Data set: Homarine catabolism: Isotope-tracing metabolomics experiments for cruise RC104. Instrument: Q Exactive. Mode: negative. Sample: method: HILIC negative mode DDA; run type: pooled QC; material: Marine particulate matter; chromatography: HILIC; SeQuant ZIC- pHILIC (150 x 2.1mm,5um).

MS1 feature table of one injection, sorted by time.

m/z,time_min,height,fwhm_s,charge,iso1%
263.912,23.76,2.2e4,8,-,-
108.032,23.76,2.1e4,11,-,-
230.104,23.78,3.5e4,10,-,-
148.062,23.78,3.3e4,30,-,-
93.019,23.78,3.2e4,31,-,-
149.082,23.78,3.0e4,35,-,-
135.043,23.78,2.7e4,10,-,-
150.958,23.80,7.7e4,83,-,-
133.059,23.80,6.5e4,55,-,-
191.093,23.80,6.2e4,42,-,-
180.060,23.80,1.9e4,7,-,-
61.115,23.82,6.3e4,5,-,-
156.056,23.82,4.3e4,49,-,-
141.049,23.82,3.7e4,33,-,-
123.066,23.82,2.3e4,20,-,-
90.018,23.83,5.1e4,8,-,-
146.054,23.83,4.9e4,23,-,-
101.982,23.83,4.4e4,20,-,-
176.082,23.83,4.3e4,69,-,-
80.013,23.83,4.1e4,5,-,-
85.990,23.83,2.9e4,18,-,-
176.065,23.83,2.8e4,55,-,-
106.033,23.83,2.5e4,10,-,-
108.008,23.86,4.4e4,59,-,-
105.018,23.86,2.3e4,9,-,-
109.051,23.86,2.0e4,7,-,-
68.016,23.86,1.9e4,9,-,-
133.014,23.88,2.6e4,28,-,-
212.237,23.88,2.5e4,7,-,-
106.016,23.89,6.3e4,6,-,-
143.070,23.89,3.0e4,9,-,-
92.966,23.89,2.2e4,13,-,-
211.279,23.91,4.6e4,20,-,-
150.049,23.93,2.5e4,11,-,-
93.019,23.95,4.5e4,14,-,-
106.048,23.95,3.5e4,19,-,-
145.014,23.95,3.5e4,11,-,-
79.016,23.95,2.8e4,14,-,-
140.053,23.95,2.7e4,8,-,-
111.044,23.95,2.1e4,14,-,-
